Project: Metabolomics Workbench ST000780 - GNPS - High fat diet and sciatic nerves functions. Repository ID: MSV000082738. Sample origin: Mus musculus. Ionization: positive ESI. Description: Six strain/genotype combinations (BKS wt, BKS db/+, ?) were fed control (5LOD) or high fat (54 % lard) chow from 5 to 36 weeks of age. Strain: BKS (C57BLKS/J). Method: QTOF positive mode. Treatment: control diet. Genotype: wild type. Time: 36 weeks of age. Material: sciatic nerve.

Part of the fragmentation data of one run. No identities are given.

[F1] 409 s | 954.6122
M [10-30%]: [184.0731	954.6138]
Vs [>70%]: [760.5854]

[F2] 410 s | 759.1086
W [<10%]: [735.5697]
M [10-30%]: [185.0771]
Vs [>70%]: [184.0737]

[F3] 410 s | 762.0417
W [<10%]: [125.0007	759.1462]
M [10-30%]: [185.0768]
Vs [>70%]: [184.0740]

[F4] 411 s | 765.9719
W [<10%]: [86.0978	188.0791	504.3467	568.5447	568.5801	762.5884]
M [10-30%]: [187.0798	586.5632	748.6210	761.5884]
S [30-70%]: [185.0771	186.0783	625.5284]
Vs [>70%]: [184.0745]

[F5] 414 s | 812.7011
W [<10%]: [186.0793	284.2958	627.5366]
M [10-30%]: [185.0762	794.6736]
S [30-70%]: [632.6330	812.6926]
Vs [>70%]: [184.0733	650.6407]

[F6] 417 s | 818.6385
W [<10%]: [184.0737]
S [30-70%]: [760.5840]
Vs [>70%]: [633.5791]

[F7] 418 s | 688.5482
W [<10%]: [266.2865	279.2688	339.2898	422.2664	434.2672]
M [10-30%]: [376.2613	378.2784	670.5233]
S [30-70%]: [311.2587	313.2743	364.2630	390.2763]
Vs [>70%]: [299.2574	325.2734	547.5054]

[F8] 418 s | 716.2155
W [<10%]: [313.2679	313.2854	339.2985	377.2668	509.4957]
M [10-30%]: [184.0753	285.2403	326.2730	327.2872	339.2800	340.3002	376.2516	391.2750]
S [30-70%]: [325.2783	575.5454]
Vs [>70%]: [575.5004]

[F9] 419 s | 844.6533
M [10-30%]: [786.5999]
Vs [>70%]: [659.5949]

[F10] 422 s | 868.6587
M [10-30%]: [184.0741	683.5972]
Vs [>70%]: [810.6020]

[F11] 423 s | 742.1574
W [<10%]: [535.5020	544.5401	580.5670	725.5131]
M [10-30%]: [264.2714	278.2883	601.5211	627.5384]
S [30-70%]: [562.5552]
Vs [>70%]: [724.6099]

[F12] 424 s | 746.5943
M [10-30%]: [603.5346	604.5383]
Vs [>70%]: [605.5390]

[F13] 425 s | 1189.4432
W [<10%]: [289.1518	614.3298	937.1111	937.6122	994.1506	1050.1940	1050.6927	1087.6714	1088.0106	1120.3636	1124.2305	1139.7046	1173.2633	1173.7649	1178.0469	1178.3845	1183.3867	1184.3909]
M [10-30%]: [1121.0284]
S [30-70%]: [1120.6976	1184.0577]
Vs [>70%]: [1183.7220]

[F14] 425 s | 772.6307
W [<10%]: [184.0730	574.5546	603.5339]
M [10-30%]: [631.5483]
S [30-70%]: [772.6234]
Vs [>70%]: [592.5649	610.5751]

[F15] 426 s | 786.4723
W [<10%]: [125.0007	184.9639]
M [10-30%]: [784.0787]
Vs [>70%]: [184.0740]

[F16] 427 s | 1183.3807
W [<10%]: [402.2374	588.3243	614.3381	760.5864	786.5968	831.0342	887.5756	888.0781	937.1083	937.6055	993.6497	1014.5581	1050.6920	1087.3496	1124.2362	1139.3750	1139.6995	1173.7687	1178.0450]
M [10-30%]: [289.1518	1050.1937	1087.6760	1123.7239	1173.2577	1177.7130]
S [30-70%]: [1120.3630	1120.6976]
Vs [>70%]: [1183.3870]

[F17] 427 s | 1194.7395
W [<10%]: [588.3149	614.3317	887.5748	937.1098	937.6111	993.6500	994.1522	1014.5561	1050.1936	1050.6951	1087.3403	1087.6743	1123.7308	1124.2329	1139.3722	1139.7026	1173.7665	1178.0479	1184.0564	1189.3969]
M [10-30%]: [289.1521	1173.2606	1177.7173	1189.0665]
S [30-70%]: [1120.3630	1120.6993]
Vs [>70%]: [1183.3893	1183.7239]

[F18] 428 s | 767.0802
W [<10%]: [120.9674	124.9973	262.2513	264.2698	276.2610	388.3082	625.5420	627.5316	731.6061]
M [10-30%]: [164.0070	184.0901	379.3002	387.2869	389.2997	586.5473	586.5588	603.5340	604.5661	625.5666	626.5162	626.5420	759.6451	767.0715]
S [30-70%]: [184.0725	388.2844	724.4900]
Vs [>70%]: [625.5171	723.5005]

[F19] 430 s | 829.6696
W [<10%]: [264.2691	265.2711	631.6219	648.6320	667.6404	812.6913]
M [10-30%]: [184.0728	649.6312]
S [30-70%]: [811.6826]
Vs [>70%]: [829.6799]

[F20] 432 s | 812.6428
W [<10%]: [185.0750	614.6225]
M [10-30%]: [264.2681	632.6332]
S [30-70%]: [794.6845]
Vs [>70%]: [184.0736]

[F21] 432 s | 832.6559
W [<10%]: [647.5947]
M [10-30%]: [184.0733	832.6559]
Vs [>70%]: [774.5994]

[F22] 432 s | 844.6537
M [10-30%]: [786.6003]
Vs [>70%]: [659.5958]

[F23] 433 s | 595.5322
W [<10%]: [265.2852	266.2711]
M [10-30%]: [257.2429	264.2650	313.2791	341.2906	577.6233]
S [30-70%]: [313.2692	339.2945	577.5378	577.5748]
Vs [>70%]: [577.5135]

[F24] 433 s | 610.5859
W [<10%]: [282.2763	283.2630]
M [10-30%]: [59.0626	252.2697	311.2572	312.2605	313.2665	337.2750	338.2776	339.2797	562.5538	593.5023]
S [30-70%]: [264.2685	574.5566]
Vs [>70%]: [575.4935	592.5662]

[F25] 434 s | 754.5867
W [<10%]: [252.2688	282.2794	328.3218	364.2612	365.2649]
M [10-30%]: [389.3041	390.3086	391.3115	562.5540	576.5692	613.5493]
S [30-70%]: [264.2692	592.5649]
Vs [>70%]: [574.5548]

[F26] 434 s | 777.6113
W [<10%]: [185.0763	186.0777	307.3006	508.2828	509.2843	759.5472]
M [10-30%]: [184.0732]
S [30-70%]: [392.2926	393.2962	636.5422]
Vs [>70%]: [385.2743	386.2778]

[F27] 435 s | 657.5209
W [<10%]: [341.3049	342.3114	355.2826	640.5602]
M [10-30%]: [450.4308]
S [30-70%]: [622.5464	639.5105	657.5209]
Vs [>70%]: [527.4602]

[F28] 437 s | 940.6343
M [10-30%]: [184.0731	940.6336]
Vs [>70%]: [746.6039]

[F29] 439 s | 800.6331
W [<10%]: [264.2687	265.2719	337.2745	590.5757	601.5770	619.5845	638.6077]
M [10-30%]: [341.3053	602.5777	620.5875	621.5446	740.4925]
S [30-70%]: [184.0734	339.2901	603.5339]
Vs [>70%]: [782.6404]

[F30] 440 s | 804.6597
M [10-30%]: [184.0729	804.6566]
Vs [>70%]: [746.6039]
